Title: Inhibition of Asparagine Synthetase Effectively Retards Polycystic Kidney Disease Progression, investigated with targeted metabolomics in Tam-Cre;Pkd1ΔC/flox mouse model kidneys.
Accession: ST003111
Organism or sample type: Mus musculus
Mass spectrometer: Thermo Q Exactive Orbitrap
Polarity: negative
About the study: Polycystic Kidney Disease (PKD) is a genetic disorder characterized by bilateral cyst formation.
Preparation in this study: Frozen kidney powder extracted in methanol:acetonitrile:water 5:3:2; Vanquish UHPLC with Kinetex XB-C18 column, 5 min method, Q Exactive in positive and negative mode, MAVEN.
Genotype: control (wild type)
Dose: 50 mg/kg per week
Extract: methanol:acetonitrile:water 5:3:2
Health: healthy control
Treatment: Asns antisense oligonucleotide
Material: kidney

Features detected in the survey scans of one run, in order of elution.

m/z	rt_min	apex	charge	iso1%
346.019	0.77	9.0e4	-	-
723.918	0.77	8.1e4	-	-
542.929	0.77	7.5e4	-	-
331.000	0.77	4.8e5	-	-
576.952	0.77	3.2e5	-	-
688.944	0.77	2.7e5	-	-
420.972	0.77	2.7e5	-	-
410.987	0.77	2.5e5	-	-
658.955	0.77	2.5e5	-	-
770.948	0.77	2.4e5	-	-
419.977	0.77	2.3e5	-	-
540.970	0.77	1.9e5	-	-
622.915	0.77	1.8e5	-	-
396.972	0.77	1.5e5	-	-
696.931	0.77	1.5e5	-	-
682.916	0.77	1.5e5	-	-
868.924	0.77	1.2e5	-	-
600.953	0.77	1.1e5	-	-
254.968	0.77	1.1e5	-	-
952.886	0.77	1.0e5	-	-
234.981	0.77	9.7e4	-	-
870.883	0.77	8.8e4	-	-
646.934	0.77	8.4e4	-	-
662.909	0.77	6.9e4	-	-
360.990	0.78	7.8e5	1	12
458.967	0.78	5.2e5	-	-
278.986	0.78	4.7e5	-	-
434.948	0.78	3.8e5	-	-
606.942	0.78	3.1e5	-	-
524.938	0.78	2.9e5	-	-
592.926	0.78	2.9e5	-	-
508.965	0.78	2.8e5	-	-
608.900	0.78	2.3e5	-	-
494.949	0.78	2.2e5	-	-
474.941	0.78	1.9e5	-	-
644.939	0.78	1.8e5	-	-
526.954	0.78	1.7e5	-	-
764.919	0.78	1.6e5	-	-
614.928	0.78	1.3e5	-	-
488.920	0.78	1.2e5	-	-
706.877	0.78	1.2e5	-	-
430.935	0.78	1.1e5	-	-
376.927	0.78	8.7e4	-	-
840.893	0.78	8.5e4	-	-
480.933	0.78	8.5e4	-	-
532.925	0.78	8.2e4	-	-
788.880	0.78	7.9e4	-	-
720.892	0.78	7.8e4	-	-
884.898	0.78	6.5e4	-	-
346.974	0.78	4.5e5	-	-
376.963	0.78	3.7e5	-	-
362.948	0.78	2.6e5	-	-
264.971	0.78	2.5e5	-	-
426.961	0.78	2.5e5	-	-
510.923	0.78	2.3e5	-	-
412.946	0.78	2.0e5	-	-
442.935	0.78	1.9e5	-	-
294.960	0.78	1.5e5	-	-
460.925	0.78	1.5e5	-	-
332.958	0.78	1.4e5	-	-
540.912	0.78	1.4e5	-	-
352.945	0.78	1.3e5	-	-
496.907	0.78	1.2e5	-	-
676.887	0.78	1.1e5	-	-
578.910	0.78	1.1e5	-	-
392.938	0.78	1.1e5	-	-
638.889	0.78	1.0e5	-	-
324.953	0.78	9.9e4	-	-
594.884	0.78	9.5e4	-	-
624.874	0.78	8.0e4	-	-
378.922	0.78	7.3e4	-	-
458.909	0.78	6.6e4	-	-
632.919	0.78	6.6e4	-	-
166.994	0.79	2.8e5	-	-
114.980	0.79	1.8e5	-	-
196.983	0.79	1.6e5	-	-
360.932	0.79	1.6e5	-	-
526.897	0.79	1.2e5	-	-
428.920	0.79	1.2e5	-	-
128.960	0.79	3.6e5	-	-
246.981	0.79	2.6e5	-	-
344.958	0.79	2.3e5	-	-
330.943	0.79	2.0e5	-	-
346.917	0.79	1.8e5	-	-
278.929	0.79	1.3e5	-	-
328.984	0.79	1.3e5	-	-
100.965	0.79	9.7e4	-	-
348.932	0.79	8.6e4	-	-
398.930	0.79	7.9e4	-	-
444.894	0.79	7.2e4	-	-
250.955	0.79	6.4e4	-	-
84.991	0.80	4.5e5	-	-
248.939	0.80	3.1e5	-	-
262.955	0.80	3.1e5	-	-
232.966	0.80	2.2e5	-	-
204.971	0.80	1.4e5	-	-
314.969	0.80	1.2e5	-	-
264.913	0.80	1.2e5	-	-
316.927	0.80	1.1e5	-	-
288.932	0.80	1.0e5	-	-
218.950	0.80	9.7e4	-	-
414.904	0.80	9.3e4	-	-
182.968	0.80	8.1e4	-	-
332.901	0.80	7.9e4	-	-
250.898	0.80	7.8e4	-	-
302.948	0.80	7.7e4	-	-
304.906	0.80	7.1e4	-	-
152.978	0.80	7.0e4	-	-
386.909	0.80	6.3e4	-	-
206.929	0.80	1.5e5	-	-
220.945	0.80	1.3e5	-	-
234.924	0.80	1.1e5	-	-
300.953	0.80	6.7e4	-	-
201.025	0.80	1.5e5	-	-
190.955	0.80	1.2e5	-	-
191.020	0.80	7.4e4	-	-
160.936	0.81	1.4e5	-	-
100.986	0.81	8.0e4	-	-
94.981	0.82	1.3e5	-	-
220.887	0.82	6.8e4	-	-
204.913	0.82	7.7e4	-	-
194.906	0.83	2.8e5	-	-
194.906	0.85	2.9e5	-	-
96.970	0.85	1.9e5	-	-
151.026	0.85	1.7e5	-	-
135.031	0.86	1.4e5	-	-
180.067	0.87	6.8e5	1	8
151.026	0.87	5.3e5	1	5
109.041	0.87	9.5e4	-	-
279.039	0.87	8.1e4	-	-
165.032	0.87	6.5e4	-	-
243.062	0.88	4.8e5	1	11
188.093	0.88	7.4e4	-	-
126.965	0.88	4.9e5	-	-
212.090	0.88	8.9e4	-	-
198.075	0.88	8.1e4	-	-
158.082	0.89	1.3e5	-	-
121.030	0.89	8.9e4	-	-
68.014	0.89	2.7e5	-	-
120.032	0.89	1.3e5	-	-
109.041	0.89	1.2e5	-	-
172.994	0.89	7.1e4	-	-
97.041	0.90	1.5e5	-	-
98.025	0.91	2.6e5	-	-
115.051	0.91	1.8e5	-	-
68.014	0.91	2.7e5	-	-
74.025	0.91	2.4e5	-	-
86.025	0.91	1.3e5	1	5
75.009	0.92	3.6e5	-	-
98.025	0.92	2.8e5	-	-
141.017	0.93	6.4e5	-	-
97.041	0.93	1.6e5	-	-
151.040	0.93	1.5e5	-	-
120.032	0.93	1.4e5	-	-
194.906	0.93	3.6e5	-	-
121.030	0.94	1.0e5	-	-
126.965	0.94	4.9e5	-	-
98.025	0.95	2.9e5	-	-
86.025	0.95	1.3e5	-	-
68.014	0.96	2.5e5	-	-
151.040	0.97	1.5e5	-	-
85.004	0.97	1.1e5	-	-
68.014	0.98	2.7e5	-	-
86.025	0.98	1.6e5	-	-
109.041	0.98	1.3e5	-	-
174.955	0.98	1.0e5	-	-
177.968	0.98	1.7e5	1	6
178.051	1.00	1.7e5	-	-
120.032	1.00	1.3e5	-	-
134.895	1.01	3.0e5	-	-
74.025	1.01	2.5e5	1	3
267.074	1.01	2.4e5	1	12
117.929	1.01	1.6e5	-	-
136.892	1.01	1.0e5	-	-
121.030	1.01	1.2e5	-	-
78.919	1.02	3.9e5	-	-
121.030	1.03	1.1e5	-	-
194.906	1.04	2.9e5	-	-
94.981	1.04	9.6e4	-	-
74.025	1.05	2.8e5	-	-
129.056	1.05	1.2e5	-	-
101.024	1.05	1.0e5	-	-
117.929	1.05	1.6e5	-	-
92.025	1.05	1.1e5	-	-
172.994	1.05	8.2e4	-	-
91.030	1.05	6.5e4	-	-
188.002	1.06	2.5e5	-	-
151.040	1.06	1.5e5	-	-
121.030	1.06	9.9e4	-	-
65.015	1.07	1.1e5	-	-
68.014	1.07	3.4e5	-	-
97.041	1.07	1.8e5	-	-
109.041	1.07	1.6e5	-	-
106.041	1.07	1.5e5	-	-
204.030	1.07	1.4e5	1	12
95.025	1.07	1.0e5	-	-
136.052	1.07	6.4e4	-	-
174.955	1.07	1.2e5	-	-
94.981	1.07	1.2e5	-	-
234.976	1.08	6.4e5	-	-
